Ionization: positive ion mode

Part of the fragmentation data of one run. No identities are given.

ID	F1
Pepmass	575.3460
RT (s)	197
#mass I
89.058 100
129.064 7
133.086 62
134.089 7
145.084 9
177.113 31
214.132 8
221.148 8
302.182 8
349.205 8
351.218 7
409.241 7
459.280 9
557.320 13
559.336 12
564.323 8
564.819 7
573.276 9

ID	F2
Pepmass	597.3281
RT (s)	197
#mass I
89.059 7
133.094 3
177.112 5
207.054 3
261.134 3
265.094 2
335.186 3
351.215 3
437.244 3
481.260 2
586.339 11
586.834 11
594.199 2
594.319 32
594.822 13
595.307 6
595.344 7
597.327 100

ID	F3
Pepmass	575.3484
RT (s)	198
#mass I
89.059 74
101.056 16
117.089 10
124.080 11
133.085 100
177.114 32
209.072 12
217.134 11
219.122 11
235.096 10
243.155 20
245.138 11
296.071 11
317.139 10
459.275 14
517.290 11
557.317 14
573.269 12

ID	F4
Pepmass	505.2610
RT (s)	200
#mass I
141.064 1
150.130 1
163.104 1
169.085 1
207.105 1
223.129 2
253.146 1
267.158 1
277.097 1
277.141 2
344.166 1
415.243 2
443.255 2
445.194 1
459.260 2
488.286 1
503.249 11
505.263 100

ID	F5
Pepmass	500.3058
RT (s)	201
#mass I
89.058 36
109.063 13
183.099 15
201.110 100
202.116 13
215.128 32
237.149 16
245.138 54
289.166 26
459.256 14
465.270 48
466.272 29
483.280 91
484.281 17
497.194 16
497.266 22
498.275 21
500.304 62

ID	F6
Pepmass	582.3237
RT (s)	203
#mass I
89.058 3
133.085 12
144.077 3
166.087 4
177.110 6
184.070 9
188.105 3
209.080 3
210.113 3
221.135 4
276.153 6
339.123 3
571.331 9
571.835 6
579.312 23
579.827 10
580.345 10
582.323 100

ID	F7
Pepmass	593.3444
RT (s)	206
#mass I
89.058 100
107.048 43
133.085 85
144.078 16
166.090 36
173.095 13
177.112 91
188.102 23
199.126 20
210.111 16
221.144 16
232.133 24
276.150 14
283.169 31
307.168 81
349.179 28
361.186 15
591.304 28

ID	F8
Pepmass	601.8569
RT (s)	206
#mass I
89.060 54
131.069 18
133.084 100
151.042 21
177.108 35
210.112 35
254.143 20
322.125 16
340.133 17
349.189 15
569.351 16
582.359 15
593.344 69
593.846 18
594.354 20
598.358 26
599.388 27
601.852 100

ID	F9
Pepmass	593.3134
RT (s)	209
#mass I
107.048 5
133.049 3
133.083 3
213.125 4
283.174 8
305.154 4
307.166 5
349.174 4
397.226 3
401.171 3
537.348 3
547.305 3
573.284 3
575.337 3
590.312 3
591.189 3
591.303 9
593.314 100

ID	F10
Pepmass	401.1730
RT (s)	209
#mass I
81.070 5
133.084 13
133.966 5
185.086 5
189.038 4
351.119 4
383.146 13
399.200 100
401.178 86

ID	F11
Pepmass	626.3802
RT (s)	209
#mass I
89.058 12
133.085 17
155.099 7
177.112 19
199.128 7
221.139 14
243.151 8
541.006 5
622.032 11
623.031 100
623.340 4
624.032 22

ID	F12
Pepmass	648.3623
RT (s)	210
#mass I
89.058 26
133.085 21
155.102 4
177.110 9
221.133 4
243.152 5
258.079 5
337.186 6
479.235 4
637.370 5
637.877 5
638.372 8
645.298 4
645.352 11
645.877 24
646.294 5
646.380 16
648.365 100

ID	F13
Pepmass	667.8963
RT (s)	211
#mass I
89.057 42
133.085 37
166.091 13
175.096 13
177.113 44
283.069 11
605.325 15
647.438 13
656.909 22
659.382 30
659.892 20
660.386 14
664.326 11
665.341 20
665.425 49
665.920 29
666.351 14
667.895 100

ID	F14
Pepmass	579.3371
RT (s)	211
#mass I
109.027 2
133.081 3
134.091 2
137.096 2
195.104 3
247.123 2
285.082 2
313.145 2
370.152 2
463.216 3
472.887 2
561.284 5
562.290 2
567.352 3
576.279 4
577.271 8
577.326 10
579.338 100

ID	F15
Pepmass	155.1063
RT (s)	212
#mass I
85.028 13
93.070 5
95.049 7
95.085 52
99.015 3
99.043 7
99.080 18
100.942 4
109.101 42
113.056 3
113.964 18
119.083 10
126.955 3
127.112 11
131.974 4
137.095 30
145.063 4
155.108 100

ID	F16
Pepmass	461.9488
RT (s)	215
#mass I
80.053 18
87.042 8
89.058 63
102.067 25
111.072 11
124.080 35
133.085 100
146.093 26
155.100 23
168.107 10
177.112 63
178.114 8
199.128 9
221.142 15
265.160 7
415.253 6
459.241 16
460.218 8

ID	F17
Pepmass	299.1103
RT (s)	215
#mass I
79.050 9
98.059 6
109.104 6
126.092 6
150.099 6
167.066 5
177.091 5
183.079 5
190.052 7
199.088 8
211.092 5
211.172 6
222.128 6
229.072 8
237.133 6
240.160 7
297.161 11
299.113 100

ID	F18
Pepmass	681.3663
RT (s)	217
#mass I
177.096 1
199.028 1
215.126 2
227.062 1
284.982 1
335.184 1
351.210 2
353.112 1
365.195 1
401.194 1
493.260 1
664.308 1
678.315 1
678.364 1
679.235 1
679.350 3
679.403 2
681.367 100

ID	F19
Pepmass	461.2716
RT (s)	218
#mass I
89.054 3
89.063 3
133.084 2
146.100 2
164.088 2
207.058 2
209.112 2
237.071 2
242.110 2
277.096 2
330.095 2
348.170 2
371.176 2
403.152 2
443.218 2
458.241 2
459.221 18
461.272 100

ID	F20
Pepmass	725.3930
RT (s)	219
#mass I
133.085 1
144.069 1
177.112 1
185.124 1
215.126 1
216.130 1
352.211 1
398.379 1
439.198 1
687.387 1
704.418 1
705.411 1
721.468 1
722.388 1
722.444 2
723.373 3
723.427 1
725.394 100

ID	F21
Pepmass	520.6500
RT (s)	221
#mass I
80.053 13
87.042 7
89.058 60
102.068 25
117.090 6
124.081 30
133.086 100
144.080 8
146.093 21
155.099 37
168.106 8
177.113 49
199.125 26
221.138 20
232.132 11
243.151 10
265.163 14
518.266 8

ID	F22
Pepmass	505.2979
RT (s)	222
#mass I
89.058 9
124.081 4
133.087 9
155.101 3
167.104 3
177.114 5
201.114 4
207.101 3
215.138 3
229.095 3
245.143 4
253.141 3
271.152 3
301.098 3
388.226 2
503.260 16
503.300 8
505.299 100

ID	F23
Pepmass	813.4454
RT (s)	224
#mass I
125.092 1
133.089 1
134.088 1
215.129 1
216.132 1
329.099 1
425.217 1
442.138 1
451.257 1
737.591 1
792.471 1
809.413 1
809.499 2
810.436 1
810.496 1
811.431 1
811.492 1
813.446 100

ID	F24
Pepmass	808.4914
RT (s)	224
#mass I
117.090 9
133.086 27
151.111 8
177.112 22
197.115 11
207.100 12
215.129 97
241.145 10
259.155 11
279.104 8
303.179 17
311.118 8
391.242 8
625.331 10
787.433 8
791.459 32
792.469 19
808.491 100

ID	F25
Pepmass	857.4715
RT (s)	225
#mass I
215.121 2
216.127 1
221.139 1
259.152 1
396.050 1
451.268 1
460.247 1
511.282 1
575.287 1
669.366 2
836.529 1
853.448 1
853.524 3
854.526 1
855.389 1
855.436 1
855.494 1
857.472 100

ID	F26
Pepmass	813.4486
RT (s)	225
#mass I
215.125 3
216.129 1
259.155 2
350.680 1
367.211 1
381.438 1
411.109 1
413.214 1
419.241 1
425.245 1
442.128 1
501.074 1
809.491 2
810.419 2
810.488 1
811.450 2
811.517 1
813.447 100

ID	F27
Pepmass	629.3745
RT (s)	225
#mass I
89.061 12
133.088 18
177.117 8
197.117 6
215.128 100
216.133 13
241.145 12
259.153 14
265.142 6
303.177 16
347.206 10
391.234 7
611.358 36
612.366 9
626.337 5
627.296 5
627.347 6
629.382 8

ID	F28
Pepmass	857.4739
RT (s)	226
#mass I
133.088 1
134.091 1
145.085 1
177.109 1
215.126 1
216.133 1
259.153 1
385.115 1
435.261 1
451.270 1
669.357 1
836.492 1
853.522 5
854.444 1
854.518 3
855.448 1
855.542 1
857.473 100

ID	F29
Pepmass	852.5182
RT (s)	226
#mass I
87.046 7
89.059 9
133.084 35
134.091 8
177.114 14
188.101 7
189.111 6
196.066 6
215.127 100
259.149 13
303.179 15
304.185 9
391.225 6
465.158 7
669.374 6
835.494 12
850.405 9
852.513 65

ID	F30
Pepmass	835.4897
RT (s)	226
#mass I
125.095 12
133.087 56
165.067 13
177.111 13
185.115 13
189.114 13
215.128 100
216.128 12
259.153 14
347.207 15
433.252 21
461.217 12
817.481 36
818.469 13
818.548 12
831.453 12
833.395 14
835.491 100

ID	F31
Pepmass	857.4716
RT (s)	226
#mass I
215.126 1
216.124 1
307.153 1
347.206 1
465.242 1
493.777 1
533.301 1
669.369 1
836.484 1
837.479 1
853.453 1
853.521 4
854.228 1
854.530 1
855.388 1
855.468 1
855.489 1
857.473 100

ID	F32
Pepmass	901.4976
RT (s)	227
#mass I
89.060 1
133.083 1
167.072 1
215.131 2
216.131 2
259.146 1
304.189 1
329.119 1
429.182 1
713.395 2
880.504 1
897.454 2
897.501 2
897.549 3
898.546 2
899.465 1
899.550 1
901.499 100

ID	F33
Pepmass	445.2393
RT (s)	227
#mass I
87.041 3
89.061 5
99.045 3
102.067 3
133.084 5
177.108 4
191.105 3
192.095 3
197.124 3
203.134 2
213.109 3
215.128 5
222.127 3
229.138 3
265.177 2
428.219 3
442.244 2
445.241 100

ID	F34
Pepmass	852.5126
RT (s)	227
#mass I
89.059 25
133.086 46
161.056 11
167.072 16
177.112 18
215.127 100
259.155 31
303.177 32
347.203 17
391.231 22
405.229 13
565.303 12
669.368 14
835.490 24
849.371 13
849.484 24
850.466 22
852.521 57

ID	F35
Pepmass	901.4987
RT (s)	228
#mass I
133.085 1
145.091 1
215.128 1
239.158 1
259.154 1
396.118 1
436.265 1
515.235 1
535.289 1
709.351 1
713.397 1
897.486 2
897.543 4
898.485 1
898.549 2
899.472 1
899.517 1
901.498 100

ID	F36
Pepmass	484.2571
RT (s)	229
#mass I
89.059 9
111.082 3
125.097 4
133.085 4
171.103 3
197.119 4
215.130 14
233.069 3
259.152 4
396.199 5
398.219 4
464.257 17
464.761 7
466.273 3
481.249 42
481.747 16
482.261 10
484.257 100

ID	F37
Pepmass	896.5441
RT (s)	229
#mass I
107.087 11
133.089 18
177.110 14
215.128 100
222.095 11
259.155 18
303.194 10
304.185 15
347.212 12
367.105 10
391.190 10
391.242 14
409.207 12
452.186 10
875.479 12
880.554 10
881.523 13
896.544 100

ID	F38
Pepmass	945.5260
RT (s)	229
#mass I
133.086 2
215.128 5
216.133 1
260.161 1
266.049 1
303.180 1
347.204 1
449.256 1
581.365 1
593.329 1
757.428 1
924.544 1
941.576 7
942.518 1
942.567 2
943.516 1
943.575 1
945.524 100

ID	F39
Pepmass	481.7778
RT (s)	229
#mass I
89.057 24
121.075 21
125.095 20
133.085 50
171.109 17
177.112 20
189.044 23
189.113 18
215.126 90
229.144 31
396.203 18
396.704 13
398.226 12
420.248 18
453.270 12
464.262 100
464.759 37
479.246 22

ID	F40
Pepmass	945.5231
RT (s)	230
#mass I
133.091 2
134.051 1
189.117 1
209.087 1
215.127 4
231.030 1
493.279 1
595.348 1
649.282 1
757.425 1
924.524 1
941.503 1
941.567 7
941.630 1
942.558 3
943.471 1
943.538 1
945.525 100

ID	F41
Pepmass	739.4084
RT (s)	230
#mass I
86.096 2
126.101 2
215.126 3
294.199 2
304.181 2
342.140 2
353.198 2
431.103 2
469.203 2
541.370 2
544.801 2
735.381 2
735.421 3
736.380 3
736.478 2
737.344 3
737.381 3
739.407 100

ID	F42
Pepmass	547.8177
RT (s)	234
#mass I
125.092 14
133.084 46
177.111 14
215.128 100
216.129 15
227.128 12
233.070 19
259.155 18
391.207 12
464.268 23
508.293 14
527.826 14
528.324 14
530.299 48
530.799 60
531.300 27
539.305 16
545.304 15

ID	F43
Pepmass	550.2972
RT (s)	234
#mass I
89.059 6
125.094 3
133.087 6
177.112 5
215.128 22
216.129 3
303.181 4
486.273 4
508.289 3
530.302 21
530.803 12
531.303 6
539.309 4
539.807 3
547.294 33
547.791 18
548.309 17
550.295 100

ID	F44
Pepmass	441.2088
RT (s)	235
#mass I
89.051 5
99.078 5
133.084 6
135.081 11
141.089 5
143.106 10
155.099 6
167.113 8
207.140 8
221.156 5
227.126 6
267.121 6
279.188 5
300.141 6
369.140 6
439.196 8
439.264 9
441.210 100

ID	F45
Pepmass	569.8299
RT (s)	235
#mass I
89.058 16
125.096 12
133.086 35
177.110 13
215.128 100
216.128 14
229.139 17
233.069 9
259.156 9
398.222 9
508.291 10
552.312 66
552.813 39
553.320 21
561.327 14
561.818 14
567.309 14
567.385 11

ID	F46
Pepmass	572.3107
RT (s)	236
#mass I
89.059 10
125.094 5
133.085 11
177.112 5
215.128 32
216.129 5
259.150 4
303.177 5
347.208 5
552.315 14
552.821 7
553.320 5
561.819 5
563.331 4
569.297 24
569.803 11
570.308 8
572.309 100

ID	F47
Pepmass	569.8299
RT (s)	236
#mass I
89.060 18
121.074 13
125.097 9
133.085 33
145.083 7
177.115 7
215.127 100
216.131 11
229.146 7
259.154 10
303.187 9
552.311 22
552.815 21
553.311 7
561.318 13
563.836 6
567.313 19
567.378 8

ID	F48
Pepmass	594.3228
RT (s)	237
#mass I
89.059 5
133.085 5
177.111 6
199.135 3
215.128 24
437.243 2
486.270 2
574.328 7
574.830 8
575.333 6
583.326 5
583.830 4
584.343 3
591.317 36
591.819 20
592.335 16
592.805 2
594.324 100

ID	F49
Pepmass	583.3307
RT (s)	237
#mass I
89.058 39
133.084 31
177.112 22
199.136 18
215.129 100
216.133 14
251.137 10
303.178 11
442.252 11
464.264 12
571.845 10
574.324 47
574.828 31
575.322 11
580.304 37
580.808 9
581.305 20
581.367 54

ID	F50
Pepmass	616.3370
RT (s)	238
#mass I
133.084 9
215.129 23
229.920 6
243.941 8
247.935 7
269.935 5
287.947 6
290.928 7
331.954 7
393.970 8
455.982 6
475.991 7
540.004 16
596.334 9
613.329 19
613.856 9
614.343 16
616.335 100

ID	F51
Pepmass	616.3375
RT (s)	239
#mass I
89.059 11
133.084 15
177.111 9
215.127 51
259.152 8
329.959 8
393.970 9
413.976 8
477.986 12
540.008 21
558.019 8
596.335 20
596.840 10
605.348 10
613.324 21
613.845 17
614.344 10
616.334 100

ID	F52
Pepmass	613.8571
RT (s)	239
#mass I
87.042 13
89.058 37
121.074 17
133.083 16
145.083 15
165.090 14
177.114 25
189.113 19
215.129 100
216.137 15
389.220 14
596.332 20
596.832 24
605.346 19
610.310 13
611.329 20
611.400 13
612.320 15

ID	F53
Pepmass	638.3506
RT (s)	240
#mass I
89.059 5
133.084 8
215.128 18
229.148 4
253.142 5
303.171 4
393.207 4
618.350 12
618.849 6
627.367 5
627.868 5
629.372 4
635.357 39
635.838 11
635.867 12
636.369 16
636.826 4
638.349 100

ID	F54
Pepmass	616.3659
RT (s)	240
#mass I
89.060 33
133.087 44
177.111 22
215.127 100
228.909 27
245.939 27
246.921 42
247.929 22
248.916 19
274.928 23
287.950 21
393.971 37
475.994 21
477.988 29
540.006 44
596.842 22
613.840 31
614.352 25

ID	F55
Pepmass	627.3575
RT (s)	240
#mass I
89.059 36
121.072 18
177.116 18
199.134 24
215.126 65
216.130 15
251.153 12
571.347 17
618.357 36
623.831 17
624.031 100
624.082 14
624.331 37
624.821 15
625.044 17
625.192 12
625.312 21
625.426 11

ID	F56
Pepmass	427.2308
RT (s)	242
#mass I
95.048 3
149.093 3
161.094 3
184.070 3
184.990 3
188.127 3
198.099 3
203.072 3
215.176 3
226.045 3
250.155 4
279.190 3
296.094 3
325.172 3
425.212 11
425.251 7
425.289 3
427.231 100

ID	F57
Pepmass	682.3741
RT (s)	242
#mass I
89.059 11
125.098 11
133.085 8
177.112 9
199.131 17
215.125 30
216.132 19
321.106 7
350.207 7
353.231 13
525.290 8
662.382 11
671.383 7
671.887 10
679.391 66
679.889 27
680.397 39
682.376 100

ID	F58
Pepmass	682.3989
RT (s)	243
#mass I
89.058 27
121.076 16
133.084 27
175.103 11
177.112 20
199.133 16
215.129 61
228.157 13
309.198 13
351.216 16
353.226 17
662.375 11
673.395 20
674.923 18
679.377 100
679.897 39
680.389 66
680.870 19

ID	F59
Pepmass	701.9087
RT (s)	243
#mass I
83.076 23
177.115 27
197.126 27
215.060 27
215.127 100
216.128 24
323.181 25
339.240 24
450.148 29
680.416 34
682.839 25
684.383 25
687.422 25
693.397 25
698.388 25
699.349 34
700.388 38
701.918 46

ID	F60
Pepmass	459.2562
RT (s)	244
#mass I
89.055 5
165.082 3
199.131 5
227.128 3
249.180 2
253.140 3
273.143 2
295.069 3
315.202 3
317.168 2
357.132 3
364.711 2
427.267 3
442.253 3
443.262 5
457.238 7
457.272 7
459.257 100

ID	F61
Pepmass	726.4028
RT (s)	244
#mass I
89.054 11
133.085 12
143.091 10
215.132 11
241.158 10
250.149 11
265.163 11
291.152 10
345.190 10
367.134 10
371.135 13
417.100 12
472.223 10
723.412 100
723.929 26
724.378 35
724.888 15
726.402 43

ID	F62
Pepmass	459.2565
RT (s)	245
#mass I
89.060 6
120.082 4
125.090 3
151.112 3
196.106 3
199.131 5
215.129 3
243.150 3
271.167 4
369.233 3
374.173 3
423.248 4
425.253 4
441.248 3
442.314 4
457.262 10
457.751 4
459.255 100

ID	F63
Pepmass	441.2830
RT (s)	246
#mass I
89.057 4
107.084 4
127.074 4
165.087 4
169.087 4
205.122 4
213.148 4
218.061 4
253.121 5
285.025 5
321.129 6
321.204 4
367.223 4
368.822 4
423.153 4
439.226 14
439.264 16
441.282 100

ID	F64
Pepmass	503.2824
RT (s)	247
#mass I
87.039 4
183.129 5
195.055 5
200.142 6
216.134 5
224.131 5
227.052 6
246.157 5
265.143 6
359.115 5
471.185 7
483.290 5
484.283 5
500.257 6
501.251 5
501.285 10
501.324 6
503.282 100

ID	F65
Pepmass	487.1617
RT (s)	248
#mass I
205.132 5
213.020 5
225.019 6
227.129 19
243.032 14
245.138 18
249.148 6
261.041 27
299.054 9
301.163 6
317.076 6
319.067 5
469.153 22
471.256 13
484.264 10
485.235 13
485.306 100
487.165 27

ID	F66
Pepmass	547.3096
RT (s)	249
#mass I
83.084 7
123.122 7
127.075 7
133.085 8
143.109 7
149.130 6
155.115 8
177.107 8
187.143 7
211.136 7
462.232 6
517.283 7
529.287 13
529.798 8
535.328 7
544.312 7
545.308 25
547.310 100

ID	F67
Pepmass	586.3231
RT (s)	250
#mass I
89.063 12
133.089 18
169.104 13
179.069 12
199.134 28
209.119 12
216.074 14
285.167 12
377.202 15
459.268 15
544.302 12
566.833 22
567.837 12
583.316 51
583.819 25
584.285 17
584.341 19
586.324 100

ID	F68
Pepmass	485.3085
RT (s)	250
#mass I
89.060 4
93.072 3
123.041 3
128.061 3
133.088 4
225.020 15
227.126 12
241.033 3
243.037 7
261.045 22
262.042 5
317.073 5
413.132 4
467.149 3
469.152 15
483.246 5
483.295 5
485.309 100

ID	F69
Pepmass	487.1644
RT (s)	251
#mass I
215.127 4
225.016 5
227.127 11
243.031 11
245.142 4
259.042 4
261.043 22
469.151 15
471.254 9
485.309 100
487.160 21

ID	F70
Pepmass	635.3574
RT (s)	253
#mass I
133.085 14
145.021 10
177.111 9
191.062 10
277.103 9
333.208 10
347.180 10
401.228 12
561.324 10
571.125 9
595.335 10
602.329 11
606.348 9
623.331 9
632.360 24
633.305 15
633.374 42
635.357 100

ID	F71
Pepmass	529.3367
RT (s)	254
#mass I
89.058 2
125.098 4
133.089 2
135.077 2
151.108 2
165.124 2
177.128 2
215.133 2
243.156 2
257.142 2
269.134 2
322.098 2
339.251 3
373.223 2
427.245 2
526.289 2
527.315 11
529.334 100

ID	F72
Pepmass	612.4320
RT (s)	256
#mass I
89.059 37
143.100 26
171.104 31
177.108 25
199.131 99
215.131 27
239.163 100
321.241 38
419.262 35
459.302 40
460.289 27
559.390 51
566.744 32
583.333 32
609.326 69
610.310 38
610.346 38
612.439 55

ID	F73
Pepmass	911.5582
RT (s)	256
#mass I
143.127 4
230.133 3
239.169 4
307.316 4
471.188 4
477.280 6
503.266 3
515.258 3
690.400 4
753.458 4
907.583 5
907.629 4
908.390 3
908.495 3
908.575 4
909.490 7
909.524 8
911.554 100

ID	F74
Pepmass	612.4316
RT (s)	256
#mass I
133.086 28
199.132 97
215.133 46
239.162 100
321.245 31
339.256 36
401.205 25
419.265 58
420.257 38
422.264 26
459.299 30
559.386 28
591.338 33
609.297 30
609.355 57
610.306 33
610.349 39
612.424 55
